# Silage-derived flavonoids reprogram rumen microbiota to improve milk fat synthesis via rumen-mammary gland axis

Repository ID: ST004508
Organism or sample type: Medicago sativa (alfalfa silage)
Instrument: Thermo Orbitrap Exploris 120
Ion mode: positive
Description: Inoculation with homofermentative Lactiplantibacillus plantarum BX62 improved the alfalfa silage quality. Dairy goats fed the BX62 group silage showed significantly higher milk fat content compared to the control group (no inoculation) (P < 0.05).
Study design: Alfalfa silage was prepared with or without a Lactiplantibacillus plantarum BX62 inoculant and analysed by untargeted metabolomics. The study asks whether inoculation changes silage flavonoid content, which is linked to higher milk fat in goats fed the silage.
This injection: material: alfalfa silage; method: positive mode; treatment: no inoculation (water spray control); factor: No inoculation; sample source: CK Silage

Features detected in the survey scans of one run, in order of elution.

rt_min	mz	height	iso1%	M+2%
3.34	450.227	1.9e6	-	-
3.34	202.144	1.7e6	-	-
3.34	541.189	1.7e6	-	-
3.34	330.264	1.5e6	-	-
3.34	359.149	1.4e6	-	-
3.34	536.234	1.3e6	-	-
3.35	362.254	9.0e6	21	-
3.35	446.291	7.1e6	29	-
3.35	251.164	5.2e6	16	-
3.35	535.108	3.2e6	29	-
3.35	555.205	1.9e6	-	-
3.35	231.159	1.3e6	-	-
3.35	448.306	9.2e6	30	-
3.35	221.153	2.8e6	-	-
3.35	265.142	1.7e6	-	-
3.35	309.179	1.6e6	-	-
3.35	550.250	1.5e6	-	-
3.36	247.133	8.6e6	14	-
3.36	287.125	6.4e6	14	-
3.36	251.125	5.7e6	11	-
3.36	1105.542	3.4e6	60	42
3.36	265.104	2.1e6	-	-
3.36	229.122	2.0e6	-	-
3.36	471.347	1.9e6	-	-
3.36	337.068	1.5e6	-	-
3.36	480.353	1.3e6	-	-
3.36	303.099	1.3e6	-	-
3.36	479.134	1.2e6	-	-
3.37	383.183	9.1e6	20	9
3.37	412.269	5.3e6	26	-
3.37	293.151	2.8e6	-	-
3.37	219.174	2.7e6	-	-
3.37	253.178	2.7e6	-	-
3.37	622.253	2.2e6	41	-
3.37	488.304	1.8e6	32	-
3.37	167.143	1.7e6	-	-
3.37	476.250	1.4e6	-	-
3.37	291.156	1.3e6	-	-
3.37	453.336	1.3e6	-	-
3.37	297.167	5.1e6	-	-
3.37	149.132	4.5e6	-	-
3.37	272.222	2.6e6	-	-
3.37	201.164	2.5e6	-	-
3.37	325.163	1.9e6	-	-
3.37	213.185	1.9e6	-	-
3.37	340.248	1.8e6	-	-
3.37	231.135	1.6e6	-	-
3.37	276.195	1.4e6	-	-
3.37	107.085	1.3e6	-	-
3.38	959.483	9.2e6	48	20
3.38	364.198	3.0e6	-	-
3.38	257.081	1.9e6	-	-
3.38	598.255	1.5e6	45	-
3.39	332.279	3.1e6	20	-
3.39	233.153	2.6e6	-	-
3.39	981.465	2.3e6	60	-
3.39	661.286	1.8e6	38	-
3.39	355.173	1.7e6	-	-
3.39	660.193	1.7e6	47	-
3.39	1121.573	1.7e6	62	-
3.39	390.227	1.4e6	-	-
3.39	378.263	5.8e6	21	-
3.39	1091.562	3.9e6	66	21
3.39	283.151	1.6e6	-	-
3.39	975.515	1.5e6	59	-
3.40	255.156	1.0e7	14	-
3.40	233.174	3.2e6	-	-
3.40	787.171	2.0e6	45	-
3.40	197.153	1.9e6	-	-
3.40	442.316	9.3e6	26	-
3.40	379.245	5.7e6	21	-
3.40	291.120	5.1e6	-	-
3.40	333.060	4.2e6	18	-
3.40	405.238	2.3e6	-	-
3.40	233.117	2.0e6	-	-
3.40	380.210	1.8e6	-	-
3.40	405.118	1.7e6	-	-
3.40	376.178	1.6e6	-	-
3.40	324.216	1.3e6	-	-
3.41	323.183	7.0e6	19	-
3.41	253.141	6.0e6	15	-
3.41	371.148	2.1e6	-	-
3.41	247.169	2.1e6	-	-
3.41	378.194	2.1e6	-	-
3.41	378.321	1.6e6	-	-
3.42	614.286	9.1e6	39	-
3.42	394.256	4.4e6	25	-
3.42	372.274	2.0e6	-	-
3.42	336.253	1.5e6	-	-
3.43	945.504	6.8e6	52	21
3.43	287.091	5.9e6	19	-
3.43	209.117	4.7e6	14	-
3.43	269.136	3.8e6	-	-
3.43	385.198	3.4e6	-	-
3.43	265.083	3.4e6	-	-
3.43	269.174	3.1e6	-	-
3.43	406.244	2.6e6	-	-
3.43	799.171	2.6e6	45	-
3.43	109.065	2.1e6	-	-
3.44	275.200	7.5e6	-	-
3.44	476.301	3.6e6	32	-
3.44	173.132	2.7e6	-	-
3.44	976.419	2.5e6	60	-
3.44	490.317	2.2e6	25	-
3.44	967.486	2.1e6	52	-
3.44	328.220	1.3e6	-	-
3.44	135.117	6.4e6	10	-
3.44	249.146	4.6e6	16	-
3.44	606.257	4.0e6	37	-
3.44	119.085	3.8e6	-	-
3.44	109.101	3.6e6	-	-
3.44	305.247	3.5e6	27	-
3.44	303.216	2.4e6	-	-
3.44	478.265	1.9e6	30	-
3.44	287.236	1.9e6	-	-
3.44	343.223	1.8e6	-	-
3.44	228.232	1.7e6	-	-
3.44	713.170	1.5e6	-	-
3.44	292.176	1.5e6	-	-
3.44	423.162	1.3e6	-	-
3.44	434.255	1.3e6	-	-
3.45	293.136	1.0e7	15	-
3.45	303.050	6.1e6	18	-
3.45	398.269	4.2e6	-	-
3.45	288.180	2.0e6	-	-
3.45	309.109	1.9e6	-	-
3.45	271.154	1.2e6	-	-
3.46	133.101	6.4e6	12	-
3.46	394.244	3.9e6	-	-
3.46	137.096	3.6e6	-	-
3.46	350.200	2.9e6	-	-
3.46	362.232	2.6e6	34	-
3.46	362.269	1.3e6	-	-
3.46	327.216	9.1e6	-	-
3.46	327.178	3.5e6	-	-
3.46	267.157	2.6e6	-	-
3.46	244.227	2.1e6	-	-
3.46	663.265	1.4e6	-	-
3.47	305.232	1.9e6	-	-
3.47	321.167	1.5e6	-	-
3.47	237.148	5.8e6	16	-
3.47	345.227	4.6e6	-	-
3.47	444.260	3.7e6	27	-
3.47	1105.578	3.5e6	60	26
3.47	328.212	2.6e6	-	-
3.48	329.102	2.8e6	-	-
3.48	392.228	2.6e6	-	-
3.48	448.236	2.4e6	24	-
3.48	329.065	1.9e6	-	-
3.48	178.122	1.3e6	-	-
3.48	293.151	1.3e6	-	-
3.49	471.220	7.4e6	28	-
3.49	354.263	7.0e6	21	-
3.49	293.172	6.2e6	15	-
3.49	466.264	6.1e6	25	-
3.49	267.195	3.4e6	21	-
3.49	414.284	2.0e6	-	-
3.49	487.194	1.6e6	-	-
3.49	245.092	1.4e6	-	-
3.49	235.169	4.1e6	15	-
3.49	285.206	4.1e6	-	-
3.49	272.185	3.8e6	-	-
3.49	444.332	3.5e6	29	-
3.49	353.157	3.0e6	-	-
3.49	265.179	2.6e6	19	-
3.49	797.430	1.9e6	52	-
3.49	165.127	1.8e6	-	-
3.49	147.116	1.5e6	-	-
3.49	408.222	1.4e6	-	-
3.49	543.241	1.3e6	-	-
3.50	479.261	9.3e6	27	-
3.50	193.122	7.5e6	14	-
3.50	246.170	5.8e6	-	-
3.50	175.111	3.8e6	-	-
3.50	360.238	3.7e6	-	-
3.50	311.182	3.7e6	-	-
3.50	435.227	3.2e6	29	-
3.50	79.042	2.8e6	-	-
3.51	819.412	3.9e6	46	27
3.51	471.346	1.7e6	-	-
3.51	683.133	1.3e6	-	-
3.51	430.295	4.9e6	32	-
3.51	315.047	4.5e6	-	-
3.51	959.522	3.9e6	50	-
3.51	350.290	2.2e6	-	-
3.51	981.505	1.8e6	49	-
3.51	355.152	1.7e6	-	-
3.51	438.321	1.4e6	-	-
3.51	685.112	1.4e6	-	-
3.52	300.159	5.3e6	18	-
3.52	297.130	4.7e6	14	-
3.52	269.211	3.2e6	21	-
3.52	277.200	2.9e6	-	-
3.52	241.179	2.6e6	-	-
3.52	500.405	2.4e6	34	-
3.52	259.190	2.3e6	-	-
3.52	299.091	1.7e6	-	-
3.52	313.105	1.5e6	-	-
3.52	326.203	1.4e6	-	-
3.53	396.217	8.0e6	40	-
3.53	549.136	3.7e6	28	-
3.53	287.221	3.5e6	-	-
3.53	482.347	2.1e6	28	-
3.53	344.221	1.8e6	-	-
3.53	522.387	1.5e6	-	-
3.53	315.158	1.4e6	-	-
3.53	325.178	1.3e6	-	-
3.53	384.238	3.1e6	-	-
3.53	408.236	2.4e6	-	-
3.53	381.167	1.8e6	-	-
3.53	478.316	1.6e6	-	-
3.53	659.304	1.3e6	-	-
3.53	410.289	1.2e6	-	-
3.54	293.136	8.9e6	15	-
3.54	458.274	3.6e6	27	-
3.54	683.163	2.6e6	44	-
3.54	364.234	2.4e6	-	-
3.54	274.201	2.3e6	-	-
3.54	381.188	2.3e6	-	-
3.54	231.135	2.0e6	-	-
3.54	368.241	1.9e6	-	-
3.54	957.538	1.7e6	-	-
3.54	376.233	1.6e6	-	-
3.54	309.109	1.3e6	-	-
3.54	555.204	1.3e6	-	-
3.55	363.310	5.8e6	25	-
3.55	291.267	4.3e6	21	-
3.55	339.178	3.9e6	17	-
3.55	327.289	3.8e6	27	-
3.55	256.190	3.2e6	-	-
3.55	273.075	3.0e6	16	-
3.55	345.299	2.3e6	27	-
3.55	281.172	2.3e6	-	-
3.55	401.266	1.5e6	-	-
3.55	235.132	1.5e6	-	-
3.55	398.253	1.4e6	-	-
3.55	309.278	4.1e6	20	-
3.55	315.086	3.9e6	17	-
3.55	432.241	3.7e6	23	-
3.55	497.143	2.5e6	29	-
3.56	396.272	5.4e6	23	-
3.56	462.269	4.5e6	23	-
3.56	356.279	2.8e6	25	-
3.56	409.219	2.0e6	-	-
3.56	216.159	1.3e6	-	-
3.56	239.200	7.7e6	18	-
3.56	295.167	5.3e6	17	-
3.56	289.252	4.3e6	20	-
3.56	143.106	3.3e6	-	-
3.56	424.269	2.2e6	-	-
3.56	338.268	2.1e6	-	-
3.56	233.117	2.1e6	-	-
3.56	647.271	1.9e6	35	-
3.56	274.237	1.8e6	-	-
3.56	135.117	1.5e6	-	-
3.56	260.258	1.4e6	-	-
3.56	787.171	1.4e6	-	-
3.56	271.242	1.3e6	-	-
3.57	307.263	9.8e6	22	-
3.57	291.120	7.9e6	15	-
3.57	325.273	4.8e6	24	-
3.57	262.237	2.9e6	-	-
3.57	399.250	2.8e6	28	-
3.57	915.457	2.3e6	53	-
3.57	290.211	1.6e6	-	-
3.57	937.439	1.4e6	47	-
3.58	413.251	4.5e6	-	-
3.58	337.198	2.7e6	-	-
3.58	249.185	2.6e6	-	-
3.58	286.046	2.0e6	-	-
3.58	397.235	1.8e6	-	-
3.58	285.076	1.6e6	-	-
3.58	307.094	1.4e6	-	-
3.58	361.294	4.4e6	20	-
3.58	629.295	1.8e6	40	-
3.58	257.174	1.5e6	-	-
3.59	279.157	9.5e6	15	-
3.59	269.172	5.6e6	12	-
3.59	323.258	5.3e6	25	-
3.59	229.180	3.2e6	-	-
3.59	805.434	2.5e6	54	-
3.59	341.268	2.4e6	-	-
3.59	404.229	2.2e6	-	-
3.59	392.279	2.2e6	31	-
3.59	333.133	2.2e6	-	-
3.59	302.195	2.0e6	-	-
3.59	476.337	1.9e6	-	-
3.59	324.176	1.4e6	-	-
3.59	422.252	1.4e6	-	-
3.60	342.227	4.7e6	20	-
3.60	519.307	2.6e6	-	-
3.60	247.190	1.6e6	-	-
3.60	197.117	1.4e6	-	-
3.60	317.065	7.7e6	17	-
3.60	363.206	3.1e6	-	-
3.60	266.138	2.1e6	-	-
3.60	975.516	1.4e6	61	-
3.61	538.228	6.7e6	26	7
3.61	543.183	6.5e6	31	-
3.61	343.284	3.6e6	-	-
3.61	323.219	3.4e6	14	-
3.61	989.494	2.0e6	50	-
3.61	179.143	1.9e6	-	-
3.61	456.332	1.6e6	39	-
3.61	257.128	1.4e6	-	-
3.61	288.217	1.4e6	-	-
3.61	143.143	1.3e6	-	-
3.61	474.323	1.3e6	47	-
3.61	283.152	1.3e6	-	-
3.62	297.167	9.1e6	16	-
3.62	364.215	6.3e6	18	-
3.62	83.085	5.1e6	-	-
3.62	392.228	3.0e6	-	-
3.62	363.178	2.7e6	23	-
3.62	239.164	2.2e6	-	-
3.62	293.172	2.2e6	-	-
3.62	377.230	1.8e6	39	-
3.62	559.157	1.4e6	-	-
3.62	275.186	1.4e6	-	-
3.62	297.130	1.3e6	-	-
3.62	215.164	1.3e6	-	-
3.62	305.247	8.5e6	24	-
3.62	287.237	3.7e6	24	-
3.62	201.163	2.6e6	-	-
3.62	379.224	2.4e6	-	-
3.62	847.494	1.6e6	-	-
3.62	235.205	1.3e6	-	-
3.62	313.140	1.2e6	-	-
3.63	219.174	1.0e7	14	-
3.63	293.151	7.4e6	16	-
3.63	237.184	6.5e6	16	-
3.63	843.436	3.6e6	49	14
3.63	301.106	2.4e6	-	-
3.63	167.143	2.1e6	-	-
3.63	225.109	1.3e6	-	-
3.63	350.231	1.3e6	-	-
3.64	829.457	2.1e6	50	-
3.64	851.439	1.4e6	46	-
3.64	350.202	5.0e6	-	-
3.64	865.418	2.3e6	42	-
3.64	426.284	1.7e6	-	-
3.64	313.199	1.5e6	-	-
3.65	330.263	7.1e6	21	-
3.65	365.172	4.1e6	23	-
3.65	320.125	1.4e6	-	-
3.65	324.196	9.4e6	-	-
3.65	390.249	3.6e6	21	-
3.65	249.109	2.4e6	-	-
3.65	390.264	2.1e6	27	-
3.65	397.200	2.0e6	-	-
3.65	515.312	1.7e6	-	-
3.65	339.214	1.7e6	-	-
3.65	345.096	1.4e6	-	-
3.65	250.143	1.3e6	-	-
3.66	314.269	9.8e6	19	-
3.66	430.225	7.7e6	24	-
3.66	281.172	6.5e6	16	-
3.66	381.225	4.8e6	-	-
3.66	424.212	3.4e6	45	-
3.66	424.284	2.5e6	-	-
3.66	411.235	2.3e6	-	-
3.66	348.186	1.6e6	-	-
3.66	375.220	1.5e6	-	-
3.66	312.253	1.5e6	-	-
3.67	203.104	8.8e6	11	-
3.67	414.231	4.0e6	21	-
3.67	295.151	4.0e6	-	-
3.67	383.241	2.2e6	-	-
3.67	623.139	1.8e6	45	-
3.67	380.204	1.6e6	-	-
3.67	425.251	1.6e6	-	-
3.67	269.044	1.5e6	-	-
3.67	325.235	1.5e6	-	-
3.67	216.101	2.7e6	-	-
3.67	819.450	1.9e6	56	-
3.67	358.222	1.5e6	-	-
3.67	204.138	1.4e6	-	-
3.67	497.301	1.3e6	-	-
3.67	351.177	1.2e6	-	-
3.68	348.274	8.6e6	22	-
3.68	175.148	4.6e6	-	-
3.68	946.498	1.7e6	46	-
3.68	797.468	1.6e6	49	-
3.69	470.347	2.5e6	-	-
3.69	951.448	1.4e6	50	-
3.69	85.076	9.0e6	-	-
3.69	495.128	3.7e6	31	-
3.69	450.378	2.6e6	-	-
3.69	434.090	1.5e6	-	-
3.69	457.367	1.5e6	-	-
3.70	257.081	3.0e6	-	-
3.70	439.356	2.1e6	33	-
3.70	315.086	1.9e6	-	-
3.70	633.398	1.6e6	45	-
3.71	378.249	5.2e6	-	-
3.71	283.059	3.9e6	-	-
3.71	195.138	9.1e6	-	-
3.71	82.065	7.6e6	7	-
3.71	353.219	4.8e6	-	-
3.71	460.255	4.6e6	-	-
